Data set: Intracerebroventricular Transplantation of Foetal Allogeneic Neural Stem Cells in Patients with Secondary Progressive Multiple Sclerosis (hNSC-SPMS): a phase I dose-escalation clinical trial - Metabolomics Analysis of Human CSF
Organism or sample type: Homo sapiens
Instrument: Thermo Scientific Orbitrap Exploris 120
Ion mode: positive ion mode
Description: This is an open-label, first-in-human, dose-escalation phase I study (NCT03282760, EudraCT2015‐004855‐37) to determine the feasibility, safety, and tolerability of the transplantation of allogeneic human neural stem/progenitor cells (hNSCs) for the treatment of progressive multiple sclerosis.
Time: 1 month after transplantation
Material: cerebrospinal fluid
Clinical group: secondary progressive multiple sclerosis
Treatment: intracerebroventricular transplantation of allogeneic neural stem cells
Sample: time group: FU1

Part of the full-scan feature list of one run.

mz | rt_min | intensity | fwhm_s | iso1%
251.9347 | 3.83 | 2.5e5 | 4 | -
247.4678 | 3.83 | 2.3e5 | 4 | -
193.5040 | 3.83 | 2.3e5 | 5 | -
119.5174 | 3.83 | 2.2e5 | 2 | -
333.5477 | 3.83 | 2.2e5 | 5 | -
203.0810 | 3.83 | 2.0e5 | 2 | -
72.9371 | 3.83 | 1.7e5 | 2 | -
179.9855 | 3.83 | 1.7e5 | 2 | -
221.9940 | 3.83 | 1.1e5 | 3 | -
147.0309 | 3.84 | 8.2e5 | 8 | -
117.5301 | 3.84 | 4.4e5 | 5 | -
119.5230 | 3.84 | 4.2e5 | 5 | -
200.9724 | 3.84 | 3.7e5 | 8 | -
141.9950 | 3.84 | 2.9e5 | 5 | -
96.5150 | 3.84 | 2.7e5 | 7 | -
166.9907 | 3.84 | 2.7e5 | 6 | -
254.6453 | 3.84 | 1.9e5 | 4 | -
69.4952 | 3.84 | 1.5e5 | 3 | -
259.5284 | 3.84 | 1.5e5 | 2 | -
252.4006 | 3.84 | 1.1e5 | 2 | -
108.0231 | 3.84 | 6.2e5 | 3 | -
125.5296 | 3.84 | 5.2e5 | 4 | -
98.0161 | 3.84 | 3.5e5 | 2 | -
163.9838 | 3.84 | 2.6e5 | 4 | -
117.0260 | 3.84 | 2.3e5 | 3 | -
113.0295 | 3.84 | 2.3e5 | 4 | -
182.9618 | 3.84 | 2.2e5 | 5 | -
327.2531 | 3.84 | 1.4e5 | 12 | -
115.9794 | 3.84 | 1.3e5 | 3 | -
166.0041 | 3.84 | 1.2e5 | 4 | -
102.0551 | 3.84 | 1.2e5 | 2 | -
105.5201 | 3.85 | 7.4e5 | 2 | -
175.4918 | 3.85 | 3.3e5 | 4 | -
150.9958 | 3.85 | 3.1e5 | 7 | -
96.9609 | 3.85 | 2.8e5 | 4 | -
94.5469 | 3.85 | 1.6e5 | 2 | -
113.5280 | 3.85 | 1.6e5 | 1 | -
152.4892 | 3.85 | 1.3e5 | 4 | -
111.5233 | 3.85 | 1.1e5 | 3 | -
338.3419 | 3.85 | 9.9e4 | 5 | -
178.9907 | 3.85 | 6.2e5 | 7 | -
114.9672 | 3.85 | 5.8e5 | 5 | -
140.9513 | 3.85 | 2.7e5 | 5 | -
129.9790 | 3.85 | 2.6e5 | 4 | -
193.9891 | 3.85 | 2.5e5 | 5 | -
169.0059 | 3.85 | 1.9e5 | 4 | -
107.5175 | 3.85 | 1.6e5 | 4 | -
197.0007 | 3.85 | 1.2e5 | 2 | -
595.1376 | 3.85 | 1.2e5 | 5 | -
285.2425 | 3.85 | 9.7e4 | 4 | -
150.0142 | 3.86 | 3.4e5 | 11 | -
555.1764 | 3.86 | 3.1e5 | 40 | -
296.5380 | 3.86 | 2.7e5 | 1 | -
238.4627 | 3.86 | 1.4e5 | 2 | -
182.4960 | 3.86 | 8.5e4 | 3 | -
156.9906 | 3.86 | 8.7e5 | 1 | -
149.9880 | 3.86 | 7.3e5 | 3 | -
172.9906 | 3.86 | 1.9e5 | 4 | -
89.0031 | 3.86 | 1.8e5 | 3 | -
155.9745 | 3.86 | 1.5e5 | 6 | -
249.9573 | 3.86 | 1.4e5 | 3 | -
129.5245 | 3.86 | 1.1e5 | 2 | -
98.0141 | 3.87 | 6.9e5 | 2 | -
173.0301 | 3.87 | 4.6e5 | 12 | -
123.0405 | 3.87 | 1.2e5 | 3 | -
326.9373 | 3.87 | 9.6e4 | 2 | -
128.0707 | 3.87 | 8.9e4 | 1 | -
82.9944 | 3.87 | 7.6e4 | 2 | -
110.0089 | 3.87 | 2.8e5 | 4 | -
125.9643 | 3.87 | 2.5e5 | 7 | -
174.1277 | 3.87 | 1.4e5 | 17 | -
165.9941 | 3.87 | 1.2e5 | 6 | -
195.0877 | 3.87 | 1.1e5 | 2 | -
611.1686 | 3.87 | 9.9e4 | 12 | -
138.4800 | 3.88 | 3.9e5 | 4 | -
98.0162 | 3.88 | 2.6e5 | 2 | -
188.0004 | 3.88 | 2.4e5 | 4 | -
133.9747 | 3.88 | 9.6e4 | 7 | -
131.0351 | 3.88 | 3.2e5 | 2 | -
191.0012 | 3.88 | 2.0e5 | 6 | -
521.1356 | 3.88 | 3.5e5 | 22 | -
818.9464 | 3.88 | 2.0e5 | 2 | -
595.1559 | 3.88 | 1.7e5 | 16 | -
190.0714 | 3.88 | 1.4e5 | 7 | -
448.1167 | 3.88 | 1.1e5 | 19 | -
649.1245 | 3.88 | 1.1e5 | 2 | -
890.6471 | 3.89 | 2.8e5 | 2 | -
785.9244 | 3.89 | 2.1e5 | 5 | -
953.6917 | 3.89 | 1.7e5 | 2 | -
174.9533 | 3.89 | 4.4e5 | 3 | -
318.8866 | 3.89 | 3.5e5 | 4 | -
786.8658 | 3.89 | 2.5e5 | 5 | -
954.1205 | 3.89 | 2.4e5 | 2 | -
785.8054 | 3.89 | 1.9e5 | 2 | -
131.9298 | 3.89 | 1.8e5 | 2 | -
277.8601 | 3.89 | 1.0e5 | 2 | -
891.5802 | 3.90 | 4.7e5 | 1 | -
834.7296 | 3.90 | 2.5e5 | 4 | -
556.1728 | 3.90 | 2.4e5 | 31 | -
890.4455 | 3.90 | 1.8e5 | 3 | -
213.9829 | 3.90 | 1.5e5 | 4 | -
522.1365 | 3.90 | 1.3e5 | 15 | -
520.1391 | 3.90 | 5.0e5 | 25 | -
834.9814 | 3.90 | 2.7e5 | 3 | -
786.9253 | 3.90 | 2.4e5 | 5 | -
955.0485 | 3.90 | 2.2e5 | 3 | -
954.9048 | 3.90 | 1.6e5 | 5 | -
888.4428 | 3.90 | 1.2e5 | 2 | -
125.9537 | 3.90 | 1.1e5 | 3 | -
891.5127 | 3.91 | 3.5e5 | 3 | -
953.7629 | 3.91 | 2.7e5 | 2 | -
891.7129 | 3.91 | 2.5e5 | 4 | -
955.2638 | 3.91 | 2.3e5 | 2 | -
786.0419 | 3.91 | 1.4e5 | 2 | -
115.5221 | 3.91 | 7.5e4 | 3 | -
955.1921 | 3.91 | 4.0e5 | 2 | -
953.8346 | 3.91 | 2.7e5 | 2 | -
834.9193 | 3.91 | 2.7e5 | 3 | 72
786.6291 | 3.91 | 2.1e5 | 2 | -
786.5721 | 3.91 | 1.7e5 | 2 | -
241.8839 | 3.91 | 1.1e5 | 4 | -
101.0108 | 3.91 | 8.9e4 | 4 | -
169.9602 | 3.91 | 8.1e4 | 4 | -
891.4455 | 3.92 | 3.3e5 | 2 | -
953.9770 | 3.92 | 2.4e5 | 1 | -
834.8575 | 3.92 | 2.1e5 | 2 | -
891.7801 | 3.92 | 1.8e5 | 3 | -
785.7473 | 3.92 | 1.8e5 | 1 | -
954.2644 | 3.92 | 1.5e5 | 3 | -
890.9126 | 3.92 | 9.8e4 | 2 | -
835.7938 | 3.92 | 3.3e5 | 4 | -
835.7310 | 3.92 | 2.7e5 | 4 | -
955.1196 | 3.92 | 1.9e5 | 4 | -
786.6892 | 3.92 | 1.8e5 | 2 | -
741.1956 | 3.92 | 1.1e5 | 4 | -
282.9104 | 3.92 | 3.0e5 | 5 | -
955.3351 | 3.92 | 2.5e5 | 2 | -
890.5789 | 3.93 | 2.0e5 | 4 | -
636.1489 | 3.93 | 7.2e4 | 3 | -
835.1695 | 3.93 | 1.6e5 | 3 | -
872.5049 | 3.93 | 1.2e5 | 2 | -
785.9832 | 3.93 | 1.1e5 | 3 | -
199.0294 | 3.94 | 1.2e5 | 18 | -
119.0294 | 3.94 | 1.4e5 | 2 | -
103.0097 | 3.94 | 1.1e5 | 4 | -
891.8472 | 3.94 | 1.0e5 | 3 | -
954.8346 | 3.94 | 8.7e4 | 4 | -
785.8641 | 3.95 | 1.4e5 | 4 | -
104.0084 | 3.95 | 6.9e4 | 5 | -
164.9814 | 3.95 | 6.3e4 | 2 | -
271.9166 | 3.95 | 5.8e4 | 6 | -
890.2456 | 3.96 | 1.1e5 | 4 | 69
142.9616 | 3.96 | 6.4e4 | 5 | -
140.0683 | 3.96 | 1.8e5 | 12 | -
101.0116 | 3.96 | 6.3e4 | 2 | -
835.6691 | 3.97 | 7.2e4 | 3 | -
82.0223 | 3.97 | 6.8e4 | 9 | -
113.5175 | 3.97 | 2.3e5 | 10 | -
836.1067 | 3.97 | 1.9e5 | 1 | -
891.9121 | 3.97 | 8.5e4 | 2 | -
612.1689 | 3.97 | 4.9e4 | 1 | -
954.3360 | 3.97 | 9.3e4 | 4 | -
221.9939 | 3.97 | 5.9e4 | 2 | -
785.6899 | 3.98 | 9.2e4 | 1 | -
890.8489 | 3.98 | 1.1e5 | 2 | -
836.2324 | 3.98 | 7.8e4 | 2 | -
98.0159 | 3.98 | 7.2e4 | 2 | -
703.2147 | 3.98 | 6.1e4 | 20 | -
743.0959 | 3.99 | 8.5e4 | 3 | -
338.3419 | 3.99 | 7.6e4 | 7 | -
385.3466 | 3.99 | 4.6e4 | 1 | -
954.9779 | 3.99 | 1.5e5 | 2 | -
786.8062 | 3.99 | 1.4e5 | 2 | -
110.0088 | 4.00 | 6.0e4 | 8 | -
145.0353 | 4.00 | 2.7e5 | 28 | -
955.4065 | 4.00 | 1.6e5 | 2 | -
786.7476 | 4.00 | 1.2e5 | 3 | -
835.0453 | 4.00 | 1.1e5 | 2 | -
131.0351 | 4.00 | 5.7e4 | 2 | -
98.0163 | 4.00 | 4.7e4 | 1 | -
156.0421 | 4.00 | 4.5e4 | 2 | -
131.9299 | 4.01 | 6.1e4 | 5 | -
785.7474 | 4.01 | 4.8e4 | 3 | -
101.0116 | 4.01 | 4.8e4 | 1 | -
340.2847 | 4.01 | 4.8e4 | 18 | -
955.1924 | 4.01 | 9.5e4 | 3 | -
102.5530 | 4.01 | 4.8e4 | 4 | -
196.9936 | 4.01 | 4.5e4 | 15 | -
119.0295 | 4.01 | 8.7e4 | 5 | -
891.7800 | 4.01 | 7.5e4 | 3 | -
835.9812 | 4.01 | 5.5e4 | 2 | -
155.9746 | 4.01 | 5.3e4 | 6 | -
891.3780 | 4.02 | 1.0e5 | 2 | -
94.0033 | 4.02 | 1.0e5 | 12 | -
537.1665 | 4.02 | 4.8e4 | 9 | -
536.1656 | 4.02 | 7.8e4 | 15 | -
147.9705 | 4.02 | 6.0e4 | 10 | -
385.3466 | 4.02 | 4.4e4 | 20 | -
834.9200 | 4.03 | 7.7e4 | 4 | -
430.0889 | 4.03 | 5.3e4 | 7 | -
74.0600 | 4.03 | 5.5e4 | 4 | -
98.9844 | 4.03 | 5.0e4 | 10 | -
649.1248 | 4.04 | 7.7e4 | 5 | -
78.9990 | 4.04 | 5.9e4 | 6 | -
234.9566 | 4.05 | 4.7e4 | 10 | -
115.9642 | 4.05 | 3.3e5 | 13 | -
120.5257 | 4.05 | 4.6e4 | 6 | -
102.5529 | 4.06 | 6.1e4 | 6 | -
343.2480 | 4.06 | 4.5e4 | 21 | -
112.5197 | 4.06 | 1.7e5 | 4 | -
102.0096 | 4.07 | 1.3e5 | 19 | -
173.9886 | 4.09 | 6.6e4 | 14 | -
117.5301 | 4.10 | 5.9e4 | 5 | -
276.8967 | 4.11 | 6.3e4 | 19 | -
93.0042 | 4.12 | 1.8e5 | 18 | -
217.9985 | 4.12 | 4.6e4 | 11 | -
112.5198 | 4.13 | 1.4e5 | 3 | -
227.9828 | 4.14 | 8.3e4 | 22 | -
201.9835 | 4.14 | 5.4e4 | 13 | -
197.9925 | 4.15 | 5.7e4 | 25 | -
112.5195 | 4.19 | 9.4e4 | 4 | -
101.0114 | 4.19 | 4.8e4 | 5 | -
183.9884 | 4.20 | 5.2e4 | 4 | -
112.5197 | 4.22 | 1.0e5 | 3 | -
116.9621 | 4.24 | 5.2e4 | 28 | -
112.5198 | 4.27 | 1.1e5 | 6 | -
114.0170 | 4.31 | 4.7e4 | 11 | -
183.9884 | 4.32 | 4.6e4 | 4 | -
112.5198 | 4.46 | 6.9e4 | 6 | -
110.5218 | 4.57 | 1.1e5 | 1 | -
99.0139 | 4.59 | 2.5e5 | 6 | -
112.5198 | 4.60 | 4.5e4 | 9 | -
90.0085 | 4.63 | 1.4e5 | 4 | -
110.5219 | 4.63 | 1.0e5 | 4 | -
99.0138 | 4.67 | 2.1e5 | 2 | -
99.0139 | 4.71 | 2.3e5 | 8 | -
90.0085 | 4.72 | 1.3e5 | 10 | -
110.5218 | 4.77 | 7.5e4 | 2 | -
110.5218 | 4.81 | 8.0e4 | 2 | -
110.5218 | 4.83 | 5.8e4 | 3 | -
110.5217 | 4.89 | 6.2e4 | 1 | -
90.0085 | 4.90 | 9.7e4 | 1 | -
110.5218 | 4.92 | 5.3e4 | 2 | -
90.0085 | 4.94 | 9.5e4 | 2 | -
110.5218 | 4.95 | 4.9e4 | 3 | -
